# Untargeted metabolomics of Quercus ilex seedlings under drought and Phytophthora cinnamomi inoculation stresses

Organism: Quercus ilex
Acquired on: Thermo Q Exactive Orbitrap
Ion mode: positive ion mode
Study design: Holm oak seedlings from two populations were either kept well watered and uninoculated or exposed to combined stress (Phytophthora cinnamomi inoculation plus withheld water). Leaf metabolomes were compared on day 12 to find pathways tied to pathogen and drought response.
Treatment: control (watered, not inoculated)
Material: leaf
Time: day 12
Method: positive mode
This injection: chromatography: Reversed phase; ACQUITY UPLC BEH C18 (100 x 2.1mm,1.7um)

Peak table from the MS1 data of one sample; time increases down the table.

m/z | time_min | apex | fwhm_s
438.212 | 6.93 | 1.5e6 | 4
443.225 | 6.93 | 1.4e6 | 3
539.209 | 6.93 | 1.4e6 | 3
423.235 | 6.93 | 1.2e6 | 3
464.248 | 6.93 | 1.1e6 | 5
205.122 | 6.93 | 1.0e6 | 4
521.162 | 6.94 | 3.6e6 | 3
433.206 | 6.94 | 2.5e6 | 7
267.156 | 6.94 | 2.5e6 | 5
531.219 | 6.94 | 2.2e6 | 3
567.240 | 6.94 | 1.8e6 | 3
450.233 | 6.94 | 1.8e6 | 4
226.180 | 6.96 | 1.9e6 | 3
236.080 | 6.96 | 1.3e6 | 3
645.180 | 6.96 | 1.1e6 | 3
193.120 | 6.97 | 6.7e6 | 5
597.251 | 6.97 | 3.2e6 | 5
581.256 | 6.97 | 1.6e6 | 3
255.090 | 6.97 | 1.3e6 | 6
489.209 | 6.98 | 7.7e6 | 4
459.219 | 6.98 | 3.6e6 | 6
221.153 | 6.98 | 3.3e6 | 3
449.216 | 6.98 | 1.9e6 | 5
450.269 | 6.98 | 1.8e6 | 4
591.276 | 6.98 | 1.7e6 | 3
499.251 | 6.98 | 1.2e6 | 3
516.243 | 7.00 | 6.7e6 | 3
546.254 | 7.00 | 3.7e6 | 4
145.086 | 7.00 | 3.6e6 | 4
484.253 | 7.00 | 3.4e6 | 4
335.133 | 7.00 | 3.3e6 | 4
349.149 | 7.00 | 2.4e6 | 4
191.091 | 7.00 | 1.5e6 | 4
274.237 | 7.00 | 1.1e6 | 5
193.158 | 7.01 | 8.6e6 | 4
175.148 | 7.01 | 3.6e6 | 4
246.206 | 7.01 | 2.1e6 | 4
501.231 | 7.01 | 1.9e6 | 7
833.298 | 7.01 | 1.6e6 | 4
171.138 | 7.01 | 1.5e6 | 6
417.154 | 7.01 | 1.3e6 | 5
515.210 | 7.01 | 1.2e6 | 4
284.091 | 7.01 | 9.9e5 | 3
447.222 | 7.02 | 3.4e6 | 4
355.172 | 7.02 | 1.8e6 | 7
527.247 | 7.02 | 1.8e6 | 13
651.261 | 7.02 | 1.1e6 | 7
469.204 | 7.04 | 9.0e6 | 7
1040.744 | 7.04 | 6.3e6 | 3
528.858 | 7.04 | 2.5e6 | 3
515.246 | 7.04 | 1.3e6 | 4
292.106 | 7.04 | 1.2e6 | 5
543.405 | 7.04 | 1.0e6 | 3
191.104 | 7.05 | 2.2e6 | 3
351.141 | 7.05 | 2.1e6 | 4
439.230 | 7.05 | 1.5e6 | 5
227.125 | 7.05 | 1.2e6 | 3
553.225 | 7.07 | 6.6e6 | 3
231.135 | 7.07 | 5.3e6 | 7
233.151 | 7.07 | 3.4e6 | 4
473.236 | 7.07 | 3.0e6 | 3
464.248 | 7.07 | 2.8e6 | 6
641.256 | 7.07 | 2.5e6 | 3
527.209 | 7.07 | 1.7e6 | 3
291.120 | 7.07 | 1.4e6 | 6
421.219 | 7.07 | 1.2e6 | 4
523.214 | 7.08 | 8.7e6 | 4
631.201 | 7.08 | 5.3e6 | 4
653.183 | 7.08 | 2.7e6 | 3
399.271 | 7.08 | 2.1e6 | 19
499.214 | 7.08 | 2.0e6 | 5
549.230 | 7.08 | 1.7e6 | 3
249.146 | 7.08 | 1.4e6 | 5
505.167 | 7.08 | 1.3e6 | 6
518.259 | 7.08 | 1.2e6 | 3
635.267 | 7.08 | 1.1e6 | 3
581.256 | 7.08 | 1.1e6 | 7
567.240 | 7.09 | 8.8e6 | 7
466.264 | 7.09 | 7.6e6 | 4
237.146 | 7.09 | 6.9e6 | 4
215.164 | 7.09 | 6.1e6 | 3
363.310 | 7.09 | 3.6e6 | 4
137.132 | 7.09 | 2.5e6 | 4
497.237 | 7.09 | 2.4e6 | 4
515.225 | 7.09 | 1.6e6 | 2
317.195 | 7.09 | 1.5e6 | 4
443.206 | 7.09 | 1.2e6 | 4
345.299 | 7.09 | 1.1e6 | 3
545.329 | 7.11 | 4.3e6 | 6
235.094 | 7.11 | 2.8e6 | 3
637.282 | 7.11 | 2.8e6 | 4
195.174 | 7.11 | 1.6e6 | 3
529.262 | 7.11 | 1.6e6 | 5
540.243 | 7.11 | 1.5e6 | 3
725.277 | 7.11 | 9.9e5 | 5
543.240 | 7.12 | 6.2e6 | 4
221.153 | 7.12 | 3.1e6 | 4
545.199 | 7.12 | 2.6e6 | 3
547.215 | 7.12 | 2.4e6 | 4
531.219 | 7.12 | 1.9e6 | 4
475.193 | 7.12 | 1.5e6 | 3
221.190 | 7.12 | 1.2e6 | 4
401.287 | 7.13 | 5.8e6 | 5
393.188 | 7.13 | 3.8e6 | 4
209.114 | 7.13 | 2.0e6 | 3
203.179 | 7.13 | 1.6e6 | 5
381.260 | 7.13 | 1.6e6 | 4
423.235 | 7.13 | 1.5e6 | 4
200.983 | 7.13 | 1.4e6 | 32
539.209 | 7.13 | 1.2e6 | 4
413.178 | 7.13 | 1.2e6 | 4
563.246 | 7.13 | 1.0e6 | 4
505.204 | 7.13 | 1.0e6 | 4
493.203 | 7.15 | 4.4e6 | 3
214.089 | 7.15 | 1.8e6 | 157
351.141 | 7.15 | 1.2e6 | 4
129.054 | 7.16 | 2.5e6 | 11
703.276 | 7.16 | 1.3e6 | 3
74.060 | 7.16 | 1.1e6 | 174
942.452 | 7.18 | 9.8e6 | 3
151.111 | 7.18 | 8.5e6 | 5
614.316 | 7.18 | 7.9e6 | 3
145.049 | 7.18 | 7.6e6 | 4
283.153 | 7.18 | 7.4e6 | 4
539.282 | 7.18 | 7.4e6 | 4
433.206 | 7.18 | 6.6e6 | 4
516.128 | 7.18 | 5.9e6 | 4
259.081 | 7.18 | 5.8e6 | 4
415.195 | 7.18 | 5.7e6 | 3
85.028 | 7.18 | 4.4e6 | 4
291.038 | 7.18 | 4.2e6 | 5
597.289 | 7.18 | 4.2e6 | 3
508.274 | 7.18 | 4.2e6 | 4
133.049 | 7.18 | 4.2e6 | 3
589.196 | 7.18 | 4.1e6 | 2
397.185 | 7.18 | 3.9e6 | 3
501.172 | 7.18 | 3.8e6 | 5
97.028 | 7.18 | 3.7e6 | 4
265.091 | 7.18 | 3.6e6 | 2
163.060 | 7.18 | 3.5e6 | 4
115.039 | 7.18 | 3.3e6 | 4
644.326 | 7.18 | 3.1e6 | 3
241.070 | 7.18 | 3.0e6 | 4
547.169 | 7.18 | 3.0e6 | 5
312.128 | 7.18 | 2.6e6 | 4
111.044 | 7.18 | 2.5e6 | 7
344.155 | 7.18 | 2.0e6 | 4
713.796 | 7.18 | 1.8e6 | 3
109.028 | 7.18 | 1.8e6 | 5
510.254 | 7.18 | 1.7e6 | 4
379.174 | 7.18 | 1.5e6 | 4
463.216 | 7.18 | 1.5e6 | 2
223.060 | 7.18 | 1.5e6 | 3
260.072 | 7.18 | 1.3e6 | 5
195.086 | 7.18 | 1.2e6 | 4
534.326 | 7.18 | 1.2e6 | 3
318.122 | 7.18 | 1.2e6 | 4
277.091 | 7.18 | 1.1e6 | 3
561.193 | 7.18 | 1.1e6 | 3
524.248 | 7.19 | 4.0e6 | 4
325.273 | 7.19 | 3.2e6 | 4
353.159 | 7.19 | 1.8e6 | 4
343.138 | 7.19 | 1.7e6 | 7
307.117 | 7.19 | 1.1e6 | 6
531.191 | 7.19 | 1.0e6 | 5
559.214 | 7.20 | 6.6e6 | 3
325.128 | 7.20 | 5.4e6 | 4
363.310 | 7.20 | 5.3e6 | 4
577.261 | 7.20 | 4.0e6 | 4
529.204 | 7.20 | 3.9e6 | 4
554.259 | 7.20 | 3.6e6 | 3
267.158 | 7.20 | 2.2e6 | 6
285.169 | 7.20 | 1.9e6 | 4
345.299 | 7.20 | 1.9e6 | 4
289.252 | 7.20 | 1.3e6 | 10
357.154 | 7.20 | 1.3e6 | 6
291.268 | 7.20 | 1.1e6 | 15
339.143 | 7.20 | 1.1e6 | 6
309.278 | 7.20 | 1.0e6 | 3
327.289 | 7.20 | 1.0e6 | 5
464.248 | 7.22 | 4.5e6 | 5
447.222 | 7.22 | 3.7e6 | 4
307.263 | 7.22 | 2.4e6 | 10
441.245 | 7.22 | 2.1e6 | 5
621.288 | 7.22 | 1.9e6 | 3
243.088 | 7.22 | 1.5e6 | 4
713.314 | 7.23 | 1.8e6 | 4
575.282 | 7.23 | 1.7e6 | 3
411.198 | 7.23 | 1.6e6 | 4
455.224 | 7.23 | 1.3e6 | 5
547.251 | 7.23 | 1.2e6 | 3
526.264 | 7.24 | 6.9e6 | 3
529.261 | 7.24 | 4.0e6 | 5
175.148 | 7.24 | 4.0e6 | 4
193.158 | 7.24 | 2.9e6 | 5
491.226 | 7.24 | 2.6e6 | 4
327.159 | 7.24 | 2.1e6 | 4
513.230 | 7.24 | 1.4e6 | 6
267.098 | 7.24 | 1.4e6 | 5
274.096 | 7.24 | 1.0e6 | 3
